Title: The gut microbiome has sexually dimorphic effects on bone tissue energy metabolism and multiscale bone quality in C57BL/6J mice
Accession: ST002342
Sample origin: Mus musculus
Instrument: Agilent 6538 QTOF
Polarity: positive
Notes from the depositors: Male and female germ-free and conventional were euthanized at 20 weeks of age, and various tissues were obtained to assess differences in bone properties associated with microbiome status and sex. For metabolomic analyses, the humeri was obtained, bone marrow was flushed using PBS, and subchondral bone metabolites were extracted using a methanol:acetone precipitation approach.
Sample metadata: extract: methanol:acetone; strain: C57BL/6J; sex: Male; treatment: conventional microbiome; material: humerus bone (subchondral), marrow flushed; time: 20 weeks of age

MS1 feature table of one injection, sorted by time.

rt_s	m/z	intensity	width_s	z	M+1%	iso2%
26	163.125	1.5e3	20	-	-	-
26	315.082	1.4e3	14	-	-	-
27	231.053	4.2e3	23	-	-	-
27	190.039	2.6e3	40	-	-	-
27	269.991	2.2e3	20	-	-	-
27	104.954	2.0e3	15	-	-	-
27	252.959	1.7e3	32	-	-	-
27	227.950	1.6e3	32	-	-	-
27	284.326	1.5e3	7	-	-	-
29	214.136	5.9e3	41	-	-	-
29	702.859	2.3e3	8	-	-	-
29	369.252	1.4e3	26	-	-	-
29	437.190	1.1e3	11	-	-	-
30	118.120	4.4e3	41	-	-	-
30	204.058	3.0e3	40	-	-	-
30	162.008	2.3e3	19	-	-	-
30	288.150	2.1e3	41	-	-	-
30	349.176	2.0e3	40	-	-	-
30	355.141	1.8e3	43	-	-	-
30	189.044	1.5e3	16	-	-	-
30	389.243	1.5e3	40	-	-	-
30	288.074	1.4e3	12	-	-	-
30	296.990	1.2e3	12	-	-	-
31	184.977	7.2e3	31	-	-	-
31	245.095	2.3e3	41	-	-	-
31	274.064	1.7e3	7	-	-	-
31	109.081	1.6e3	14	-	-	-
31	165.009	1.5e3	34	-	-	-
31	323.039	1.4e3	38	-	-	-
33	289.119	2.3e3	34	-	-	-
34	319.145	3.2e3	40	-	-	-
34	291.116	2.9e3	15	-	-	-
34	213.007	2.0e3	39	-	-	-
36	362.924	6.2e3	15	-	-	-
36	233.072	2.4e3	40	-	-	-
36	158.013	2.2e3	32	-	-	-
36	702.850	2.2e3	14	-	-	-
36	367.030	1.5e3	25	-	-	-
37	274.058	2.3e3	12	-	-	-
37	262.129	1.3e3	22	-	-	-
37	120.078	1.2e3	20	-	-	-
38	212.140	7.8e3	34	-	-	-
38	160.031	2.7e3	41	-	-	-
38	215.119	1.8e3	19	-	-	-
38	176.035	1.7e3	18	-	-	-
38	437.183	1.6e3	15	-	-	-
40	298.965	3.3e3	14	-	-	-
40	136.045	1.9e3	40	-	-	-
40	189.010	1.6e3	37	-	-	-
40	333.156	9.5e2	11	-	-	-
41	161.013	2.7e3	40	-	-	-
41	217.077	2.6e3	35	-	-	-
41	217.041	2.0e3	40	-	-	-
41	203.026	1.7e3	30	-	-	-
41	215.139	1.4e3	15	-	-	-
41	284.326	1.2e3	7	-	-	-
41	366.956	1.2e3	14	-	-	-
41	311.002	1.0e3	10	-	-	-
42	134.016	4.6e3	40	-	-	-
42	198.121	2.1e3	26	-	-	-
42	276.059	1.3e3	12	-	-	-
42	315.088	1.2e3	10	-	-	-
42	267.113	1.2e3	8	-	-	-
44	295.087	6.9e3	40	1	22	-
44	227.158	2.1e3	41	-	-	-
44	315.181	2.0e3	14	-	-	-
44	267.090	1.6e3	8	-	-	-
45	261.128	8.1e3	33	-	-	-
45	132.984	7.0e3	41	-	-	-
45	113.105	1.7e3	30	-	-	-
45	259.108	1.6e3	33	-	-	-
52	694.448	7.9e3	5	-	-	-
55	667.360	4.7e3	8	-	-	-
89	861.487	9.4e3	8	-	-	-
97	217.308	8.5e3	22	-	-	-
101	217.436	6.5e3	12	-	-	-
106	885.588	7.6e3	15	-	-	-
108	810.551	8.2e3	7	-	-	-
109	838.583	8.2e3	8	-	-	-
115	108.077	8.9e3	48	-	-	-
115	243.079	8.1e3	12	-	-	-
116	139.104	9.6e3	18	-	-	-
117	281.979	9.1e3	12	-	-	-
117	287.985	9.1e3	16	-	-	-
117	154.038	9.1e3	11	-	-	-
123	261.482	8.4e3	11	-	-	-
127	283.172	8.5e3	16	-	-	-
130	885.571	8.0e3	29	-	-	-
130	287.961	5.9e3	22	-	-	-
131	523.262	6.9e3	11	-	-	-
131	185.958	5.8e3	15	-	-	-
132	597.302	7.2e3	15	-	-	-
132	991.606	6.5e3	30	-	-	-
132	305.446	5.2e3	11	-	-	-
134	160.132	9.2e3	10	-	-	-
134	116.988	7.3e3	11	-	-	-
135	105.107	6.3e3	20	-	-	-
135	628.336	5.8e3	19	-	-	-
135	305.489	5.3e3	8	-	-	-
136	259.086	9.0e3	16	-	-	-
138	305.428	6.0e3	12	-	-	-
140	529.302	8.8e3	8	-	-	-
142	175.952	9.1e3	23	-	-	-
142	345.902	7.0e3	5	-	-	-
142	802.492	6.6e3	10	-	-	-
142	685.833	5.0e3	7	-	-	-
143	260.925	9.6e3	26	-	-	-
143	464.885	8.2e3	19	-	-	-
143	413.891	7.0e3	5	-	-	-
145	481.879	6.4e3	5	-	-	-
145	617.850	6.3e3	8	-	-	-
145	929.595	5.5e3	8	-	-	-
145	328.917	5.2e3	7	-	-	-
146	532.877	7.0e3	18	-	-	-
147	305.081	6.8e3	15	-	-	-
147	600.860	5.6e3	10	-	-	-
149	389.175	9.2e3	15	-	-	-
149	121.102	7.5e3	15	-	-	-
149	447.901	7.4e3	11	-	-	-
149	551.305	6.8e3	11	-	-	-
149	379.913	5.8e3	8	-	-	-
149	275.107	5.2e3	10	-	-	-
151	1021.617	6.0e3	16	-	-	-
151	583.873	5.2e3	7	-	-	-
153	430.908	6.9e3	7	-	-	-
153	453.157	6.7e3	12	-	-	-
153	515.882	5.7e3	5	-	-	-
154	302.965	8.8e3	8	-	-	-
154	242.922	7.8e3	7	-	-	-
154	453.164	7.1e3	11	-	-	-
155	461.188	6.0e3	10	-	-	-
160	393.751	4.5e3	11	-	-	-
161	456.762	5.9e3	8	-	-	-
161	393.661	5.7e3	10	-	-	-
164	484.279	9.1e3	8	-	-	-
164	139.104	7.5e3	16	-	-	-
166	166.128	9.0e3	94	-	-	-
166	124.175	5.0e3	12	-	-	-
168	471.069	8.0e3	10	-	-	-
168	553.308	6.6e3	16	-	-	-
169	449.087	8.7e3	7	-	-	-
169	108.077	8.2e3	12	-	-	-
169	166.133	8.1e3	15	-	-	-
170	339.022	7.5e3	8	-	-	-
172	437.445	9.1e3	12	-	-	-
172	407.014	7.0e3	14	-	-	-
172	933.562	6.9e3	7	-	-	-
173	377.146	8.3e3	12	-	-	-
173	1037.588	6.5e3	7	-	-	-
173	1021.617	6.2e3	8	-	-	-
174	505.219	9.4e3	12	-	-	-
174	139.104	8.9e3	18	-	-	-
174	459.211	8.6e3	14	-	-	-
176	437.474	8.6e3	10	-	-	-
176	338.958	8.0e3	7	-	-	-
176	437.634	6.9e3	8	-	-	-
177	627.308	7.5e3	25	-	-	-
177	284.290	7.2e3	33	-	-	-
177	147.087	6.5e3	40	-	-	-
179	305.148	8.3e3	12	-	-	-
180	346.012	7.2e3	5	-	-	-
183	260.050	6.0e3	8	-	-	-
184	104.990	6.8e3	15	-	-	-
185	582.302	4.8e3	8	-	-	-
189	481.482	8.4e3	11	-	-	-
189	214.248	8.3e3	30	-	-	-
189	400.334	7.7e3	19	-	-	-
189	565.217	7.4e3	7	-	-	-
189	481.543	7.2e3	7	-	-	-
189	250.950	6.2e3	14	-	-	-
189	481.788	5.2e3	8	-	-	-
191	503.235	8.7e3	11	-	-	-
191	498.992	4.8e3	7	-	-	-
192	130.155	7.4e3	26	-	-	-
195	424.163	6.9e3	8	-	-	-
195	531.288	6.1e3	5	-	-	-
196	573.332	8.6e3	29	2	86	-
196	315.156	6.0e3	11	-	-	-
196	603.335	5.6e3	7	-	-	-
196	595.349	5.3e3	11	-	-	-
198	131.959	7.0e3	10	-	-	-
198	305.154	5.5e3	8	-	-	-
198	423.211	5.0e3	8	-	-	-
199	582.302	8.5e3	7	-	-	-
199	588.343	8.1e3	10	-	-	-
199	671.337	4.9e3	12	-	-	-
199	107.965	4.9e3	11	-	-	-
200	550.816	8.9e3	18	-	-	-
200	609.244	8.5e3	5	-	-	-
200	430.908	6.9e3	11	-	-	-
203	232.891	7.3e3	15	-	-	-
203	452.210	6.9e3	8	-	-	-
204	176.141	5.1e3	8	-	-	-
204	264.850	4.9e3	5	-	-	-
206	258.812	4.9e3	5	-	-	-
207	398.735	4.5e3	8	-	-	-
209	272.787	7.7e3	11	-	-	-
209	117.101	7.2e3	10	-	-	-
209	172.130	6.6e3	20	-	-	-
209	222.864	5.9e3	11	-	-	-
209	270.792	5.3e3	8	-	-	-
209	135.102	4.0e3	7	-	-	-
209	224.862	3.1e3	8	-	-	-
209	780.430	2.6e3	7	-	-	-
210	230.108	9.0e3	7	-	-	-
210	406.677	4.0e3	7	-	-	-
210	814.378	3.6e3	10	-	-	-
210	648.538	3.3e3	8	-	-	-
210	446.665	3.1e3	7	-	-	-
210	812.384	2.8e3	8	-	-	-
211	137.110	7.1e3	19	-	-	-
211	132.099	4.8e3	10	-	-	-
211	830.355	3.6e3	8	-	-	-
211	590.581	3.2e3	8	-	-	-
211	532.620	3.1e3	8	-	-	-
213	121.086	9.6e3	19	-	-	-
213	122.141	8.4e3	31	-	-	-
213	132.135	4.7e3	12	-	-	-
213	122.160	4.3e3	8	-	-	-
213	846.326	3.8e3	10	-	-	-
213	832.350	3.2e3	7	-	-	-
213	856.361	3.2e3	8	-	-	-
213	840.386	3.0e3	8	-	-	-
214	288.765	7.5e3	18	-	-	-
214	286.765	5.4e3	18	-	-	-
214	290.760	4.5e3	10	-	-	-
214	404.681	4.3e3	11	-	-	-
214	848.324	3.2e3	8	-	-	-
214	816.374	3.0e3	8	-	-	-
214	828.352	3.0e3	7	-	-	-
214	740.441	2.8e3	10	-	-	-
214	666.507	2.7e3	7	-	-	-
214	854.357	2.6e3	5	-	-	-
215	430.685	3.9e3	18	-	-	-
215	422.653	3.6e3	11	-	-	-
215	446.658	3.2e3	11	-	-	-
215	680.488	3.0e3	7	-	-	-
215	858.353	2.9e3	8	-	-	-
217	302.741	8.5e3	15	-	-	-
217	438.624	4.6e3	11	-	-	-
217	888.304	3.2e3	5	-	-	-
217	638.507	2.9e3	10	-	-	-
218	320.712	7.3e3	12	-	-	-
218	306.736	6.5e3	15	-	-	-
218	246.780	5.5e3	15	-	-	-
218	170.850	4.7e3	14	-	-	-
218	420.654	4.4e3	11	-	-	-
219	627.265	6.0e3	12	-	-	-
219	322.708	4.7e3	10	-	-	-
219	244.779	4.5e3	11	-	-	-
222	254.810	7.3e3	22	-	-	-
225	270.014	6.5e3	11	-	-	-
225	242.071	5.3e3	10	-	-	-
226	243.177	7.6e3	11	-	-	-
226	256.807	6.0e3	23	-	-	-
226	146.115	4.8e3	8	-	-	-
226	238.836	3.9e3	30	-	-	-
228	104.698	7.3e3	16	-	-	-
228	104.719	7.1e3	12	-	-	-
228	105.179	6.1e3	22	-	-	-
228	107.070	4.9e3	16	-	-	-
228	105.193	4.5e3	14	-	-	-
228	104.858	4.3e3	10	-	-	-
228	105.200	4.2e3	8	-	-	-
228	174.015	4.2e3	7	-	-	-
228	105.214	3.6e3	11	-	-	-
229	104.691	6.9e3	11	-	-	-
229	104.833	4.5e3	8	-	-	-
229	152.115	3.8e3	18	-	-	-
229	104.915	3.4e3	14	-	-	-
230	604.318	6.3e3	8	-	-	-
230	104.790	4.7e3	12	-	-	-
230	1169.664	3.9e3	10	-	-	-
232	594.340	6.7e3	11	-	-	-
232	588.343	6.5e3	8	-	-	-
232	134.028	5.3e3	15	-	-	-
232	257.979	4.3e3	10	-	-	-
232	273.949	3.8e3	11	-	-	-
233	264.839	8.3e3	16	-	-	-
233	103.036	5.2e3	16	-	-	-
233	212.140	5.1e3	19	-	-	-
234	137.106	8.7e3	22	-	-	-
234	184.089	8.0e3	15	-	-	-
234	681.323	6.8e3	10	-	-	-
234	697.292	6.3e3	10	-	-	-
236	248.866	7.6e3	12	-	-	-
236	232.891	7.2e3	12	-	-	-
236	610.352	5.4e3	10	-	-	-
236	250.862	4.9e3	8	-	-	-
237	624.341	4.8e3	5	-	-	-
239	616.355	7.1e3	10	-	-	-
239	272.178	5.1e3	5	-	-	-
239	226.152	5.0e3	11	-	-	-
239	123.135	4.1e3	22	-	-	-
243	294.221	9.6e3	19	-	-	-
243	229.149	8.9e3	26	-	-	-
243	317.023	7.7e3	12	-	-	-
244	729.974	8.7e3	8	-	-	-
244	561.000	8.2e3	8	-	-	-
244	892.944	8.0e3	5	-	-	-
244	767.927	6.5e3	10	-	-	-
245	686.006	9.6e3	5	-	-	-
245	876.970	9.1e3	8	-	-	-
245	539.012	8.9e3	5	-	-	-
245	310.971	8.6e3	7	-	-	-
245	952.878	8.6e3	8	-	-	-
245	171.979	8.4e3	30	-	-	-
245	791.907	8.2e3	8	-	-	-
245	567.004	7.7e3	5	-	-	-
245	839.016	7.2e3	5	-	-	-
245	938.904	6.7e3	7	-	-	-
245	870.960	6.6e3	5	-	-	-
245	442.032	6.5e3	7	-	-	-
247	644.912	9.3e3	11	-	-	-
247	898.950	8.7e3	8	-	-	-
247	751.955	8.3e3	10	-	-	-
247	914.922	8.3e3	8	-	-	-
247	628.938	8.0e3	14	-	-	-
247	757.966	6.9e3	5	-	-	-
248	114.062	9.5e3	14	-	-	-
251	537.906	7.2e3	19	-	-	-
251	553.881	6.4e3	18	-	-	-
252	390.906	8.8e3	11	-	-	-
252	406.881	7.9e3	23	-	-	-
252	176.035	6.4e3	5	-	-	-
253	104.399	8.4e3	10	-	-	-
253	114.891	6.2e3	7	-	-	-
253	374.934	5.3e3	18	-	-	-
255	288.174	8.8e3	15	-	-	-
256	646.352	4.8e3	10	-	-	-
258	390.912	7.3e3	11	-	-	-
258	638.367	6.1e3	10	2	71	-
259	523.040	8.8e3	8	-	-	-
259	936.904	7.0e3	7	-	-	-
259	952.879	4.6e3	5	-	-	-
260	398.027	9.7e3	8	-	-	-
260	920.928	6.3e3	8	-	-	-
260	684.895	5.6e3	12	-	-	-
260	700.869	5.6e3	10	-	-	-
260	413.063	4.8e3	11	-	-	-
262	170.986	6.7e3	19	-	-	-
262	547.930	5.8e3	10	-	-	-
262	751.955	4.4e3	7	-	-	-
262	333.957	4.4e3	10	-	-	-
263	563.903	4.7e3	8	-	-	-
264	662.366	8.9e3	14	2	80	-
264	660.881	4.9e3	10	-	-	-
264	654.379	4.2e3	10	-	-	-
266	670.356	8.8e3	12	-	-	-
266	160.132	7.6e3	11	-	-	-
266	384.967	6.5e3	10	-	-	-
267	416.910	7.1e3	22	-	-	-
267	305.957	5.8e3	10	-	-	-
268	111.088	7.4e3	30	-	-	-
268	660.380	5.4e3	8	-	-	-
270	668.367	5.8e3	8	2	73	-
271	269.917	5.2e3	11	-	-	-
271	106.062	4.4e3	23	-	-	-
273	258.896	9.3e3	10	-	-	-
273	242.922	8.6e3	10	-	-	-
273	684.376	6.4e3	10	-	-	-
273	264.839	4.4e3	5	-	-	-
274	102.187	6.7e3	26	-	-	-
275	328.009	7.1e3	11	-	-	-
275	339.028	3.7e3	8	-	-	-
277	343.983	6.6e3	7	-	-	-
278	392.688	8.6e3	10	-	-	-
278	316.206	7.1e3	10	-	-	-
278	200.064	6.2e3	10	-	-	-
279	154.056	8.6e3	10	-	-	-
279	105.043	7.8e3	7	-	-	-
279	118.082	7.5e3	8	-	-	-
279	193.120	6.7e3	10	-	-	-
279	338.247	5.8e3	7	-	-	-
281	118.063	6.4e3	7	-	-	-
281	162.047	5.9e3	7	-	-	-
281	261.083	4.6e3	11	-	-	-
282	208.112	5.8e3	8	-	-	-
282	690.376	5.8e3	10	-	-	-
283	225.964	9.0e3	5	-	-	-
283	209.993	8.4e3	7	-	-	-
283	194.015	8.2e3	5	-	-	-
283	193.996	6.4e3	11	-	-	-
283	178.020	5.8e3	8	-	-	-
285	107.070	5.6e3	27	-	-	-
285	299.037	4.7e3	10	-	-	-
285	315.014	4.5e3	8	-	-	-
288	714.376	8.1e3	8	2	80	-
288	169.168	6.7e3	27	-	-	-
288	242.922	6.2e3	7	-	-	-
288	165.962	6.0e3	8	-	-	-
288	124.920	5.9e3	7	-	-	-
288	337.902	4.5e3	5	-	-	-
288	128.140	3.8e3	5	-	-	-
288	792.543	3.8e3	5	-	-	-
288	122.160	3.7e3	5	-	-	-
289	122.141	8.1e3	44	-	-	-
289	190.908	7.2e3	5	-	-	-
289	206.880	5.1e3	7	-	-	-
289	290.843	3.7e3	5	-	-	-
